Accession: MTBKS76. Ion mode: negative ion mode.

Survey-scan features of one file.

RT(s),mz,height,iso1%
4047,571.292,1.9e3,-
4050,394.298,1.5e3,-
4050,699.384,1.2e3,-
4053,936.484,1.5e3,-
4062,757.606,2.3e3,-
4062,409.237,2.3e3,29
4065,730.535,4.1e3,-
4065,723.377,1.5e3,48
4065,568.367,1.5e3,48
4065,816.541,1.2e3,-
4067,1044.812,4.5e3,-
4067,1058.829,3.2e3,67
4067,630.305,3.0e3,38
4067,736.283,2.7e3,42
4067,861.483,2.1e3,-
4067,1089.808,2.0e3,53
4067,357.257,2.0e3,41
4067,502.296,1.9e3,-
4067,797.520,1.7e3,-
4067,920.558,1.5e3,59
4067,1157.869,1.2e3,-
4070,817.520,2.4e3,-
4072,433.262,2.1e3,-
4072,718.234,1.8e3,-
4072,806.578,1.6e3,-
4075,544.268,6.6e3,-
4075,279.234,2.7e3,-
4075,238.141,2.6e3,-
4075,505.260,2.0e3,34
4075,696.253,1.2e3,-
4078,559.316,2.2e3,-
4078,1042.798,2.0e3,-
4078,1001.536,1.4e3,-
4078,597.306,1.2e3,-
4090,634.338,3.8e3,26
4090,283.176,1.2e3,-
4092,740.315,3.2e3,34
4092,506.328,2.2e3,28
4092,865.311,1.4e3,-
4095,758.610,1.2e3,-
4098,480.973,9.5e3,9
4098,407.267,6.2e3,-
4098,544.970,4.1e3,-
4098,297.154,1.5e3,-
4111,813.447,4.1e3,41
4111,725.395,1.4e3,45
4114,711.379,5.7e3,38
4130,767.406,1.6e3,-
4130,270.167,1.5e3,-
4133,160.957,6.2e3,-
4133,851.523,2.1e3,43
4133,843.441,1.5e3,-
4133,477.328,1.3e3,-
4133,850.488,1.3e3,-
4135,608.322,4.9e3,34
4135,714.300,4.5e3,27
4135,499.234,2.7e3,32
4135,627.238,2.0e3,-
4135,870.634,1.3e3,59
4135,143.749,1.3e3,-
4138,565.318,2.2e3,-
4138,651.217,2.1e3,39
4138,449.256,1.8e3,-
4138,926.584,1.3e3,-
4138,530.305,1.2e3,-
4141,571.292,1.6e3,36
4141,797.452,1.6e3,49
4141,673.199,1.6e3,38
4141,780.358,1.5e3,57
4143,920.558,1.7e3,44
4143,1213.685,1.2e3,-
4152,480.312,5.5e3,26
4152,463.276,2.2e3,-
4152,333.136,1.9e3,-
4155,599.323,1.8e3,35
4158,895.556,1.5e3,-
4160,782.501,4.8e3,-
4160,1046.817,1.6e3,-
4160,756.380,1.5e3,-
4165,453.227,8.3e3,24
4165,215.623,2.7e3,-
4168,562.317,5.2e3,27
4171,461.256,2.0e3,29
4174,279.234,2.1e3,-
4177,609.532,5.5e3,38
4186,881.518,1.6e3,-
4192,592.365,1.3e3,-
4192,277.145,1.3e3,-
4195,1023.619,2.1e3,48
4205,275.169,2.4e3,-
4205,461.256,1.3e3,45
4208,824.575,1.2e3,-
4219,956.470,1.8e3,-
4238,823.564,3.8e3,-
4238,935.517,1.7e3,-
4238,957.472,1.2e3,-
4241,1066.799,1.6e3,-
4244,695.354,2.9e3,-
4250,784.484,1.3e3,51
4253,275.169,3.8e3,-
4253,571.292,3.3e3,24
4263,321.211,3.4e3,-
4263,605.410,3.0e3,39
4266,932.515,4.7e3,56
4272,748.519,3.6e3,44
4272,676.424,2.2e3,37
4272,379.275,1.7e3,42
4272,991.595,1.4e3,50
4272,1061.657,1.3e3,-
4275,530.970,4.7e3,-
4275,594.967,1.7e3,-
4278,849.509,1.3e3,43
4282,637.436,1.4e3,-
4289,746.468,1.9e3,47
4289,275.170,1.6e3,-
4289,894.535,1.4e3,-
4292,717.448,1.2e3,31
4295,452.281,7.0e3,-
4316,692.418,6.3e3,36
4319,737.501,1.3e4,-
4319,804.487,3.4e3,47
4322,961.619,6.5e3,56
4322,275.169,3.8e3,-
4322,311.169,2.1e3,18
4322,519.339,1.2e3,-
4332,849.508,1.3e3,-
4350,767.465,1.7e3,-
4353,883.336,4.5e3,35
4353,777.358,4.4e3,-
4353,663.364,4.0e3,32
4353,579.305,2.5e3,32
4360,566.349,3.1e3,35
4360,477.288,1.2e3,-
4367,674.408,2.3e3,35
4384,309.175,6.7e3,17
4419,725.392,6.6e3,35
4422,507.275,1.4e3,27
4437,737.364,3.8e3,33
4440,580.966,1.7e3,-
4454,1009.618,2.6e3,60
4454,565.317,1.5e3,33
4472,832.512,7.8e3,31
4475,353.201,3.4e3,12
4479,899.497,1.7e3,-
4486,831.508,1.7e4,-
4486,606.381,1.3e3,35
4514,989.577,1.2e3,53
4521,564.333,4.4e3,30
4528,397.228,1.9e3,-
4538,925.346,3.6e3,40
4538,819.368,2.5e3,-
4538,741.350,2.4e3,-
4556,806.500,3.2e3,45
4559,791.536,1.3e3,49
4563,739.515,1.2e4,-
4570,920.602,1.2e3,37
4587,293.180,3.9e3,-
4587,957.585,2.2e3,-
4594,740.517,2.8e3,-
4608,990.689,3.0e3,71
4636,797.546,1.9e3,-
4643,737.400,6.0e3,36
4661,758.546,1.8e4,46
4661,932.512,2.3e3,48
4661,971.557,2.0e3,45
4661,748.517,1.8e3,45
4661,490.795,1.3e3,54
4664,712.540,1.4e4,42
4664,1049.575,5.6e3,58
4664,935.580,4.1e3,52
4664,826.538,3.3e3,43
4664,1155.554,2.1e3,63
4682,607.424,1.7e3,38
4685,660.553,1.2e3,-
4696,621.440,9.8e3,36
4699,795.405,1.6e3,-
4703,1027.590,3.4e3,54
4703,913.595,2.4e3,53
4703,755.570,2.2e3,-
4713,815.503,1.2e4,48
4717,1143.642,1.3e3,65
4720,701.543,2.0e3,51
4724,659.550,2.1e3,-
4727,677.553,4.1e3,50
4727,343.791,2.7e3,50
4727,690.581,1.7e3,27
4727,579.333,1.4e3,-
4731,765.560,1.7e3,-
4734,799.490,3.3e3,46
4734,826.564,2.1e3,-
4734,713.499,2.1e3,-
4738,753.484,1.6e3,47
4748,641.576,4.8e3,-
4752,533.391,2.7e3,32
4752,919.528,2.2e3,56
4755,937.597,1.4e3,66
4759,837.489,1.3e3,60
4762,983.603,1.2e4,59
4762,337.206,1.4e3,-
4766,1051.592,2.3e3,47
4769,1143.644,2.4e3,63
4773,887.521,9.6e3,49
4773,809.503,4.0e3,47
4773,409.766,3.9e3,49
4773,773.526,2.6e3,50
4773,273.180,1.9e3,44
4773,1122.641,1.8e3,75
4773,955.509,1.7e3,53
4776,993.499,6.0e3,65
4776,819.494,1.8e3,-
4780,701.468,3.5e3,46
4780,277.218,1.5e3,-
4780,1061.487,1.2e3,-
4790,861.548,9.7e3,63
4794,642.579,2.3e3,-
4794,991.593,1.4e3,42
4794,986.620,1.2e3,42
4794,841.520,1.2e3,-
4807,575.146,6.0e3,-
4807,749.557,1.3e3,-
4821,1041.642,5.6e3,66
4821,710.264,4.7e3,27
4821,714.819,3.2e3,30
4821,728.275,2.6e3,34
4821,659.397,2.0e3,-
4821,843.960,1.9e3,45
4821,207.060,1.8e3,-
4821,712.823,1.7e3,42
4821,502.852,1.5e3,-
4821,460.914,1.4e3,-
4821,718.813,1.2e3,-
4821,841.963,1.2e3,60
4825,668.253,6.4e3,30
4825,833.359,3.2e3,50
4825,462.911,1.6e3,17
4825,1099.686,1.4e3,78
4825,160.957,1.2e3,-
4828,1049.292,3.1e3,48
4828,1178.433,2.3e3,-
4828,590.055,2.1e3,-
4828,865.299,1.8e3,-
4828,592.052,1.3e3,20
4835,719.195,1.2e3,-
4854,1179.437,1.3e3,-
4854,962.500,1.2e3,-
4935,1105.968,2.2e3,-
4935,1005.974,1.9e3,-
4935,1205.962,1.4e3,-
4945,865.299,1.6e4,38
4945,719.195,1.5e4,-
4945,962.501,1.5e4,52
4948,1099.683,1.7e4,-
4972,1105.968,1.8e3,32
4972,1005.974,1.3e3,-
4998,1042.643,2.1e3,-
4998,835.355,1.8e3,-
5005,668.252,2.6e3,30
5005,1178.432,2.1e3,66
5005,710.263,1.9e3,29
5005,590.054,1.4e3,29
5005,719.194,1.2e3,29
5009,1041.640,3.1e3,-
5009,833.359,2.7e3,-
5009,865.298,1.7e3,36
5009,1050.294,1.2e3,-
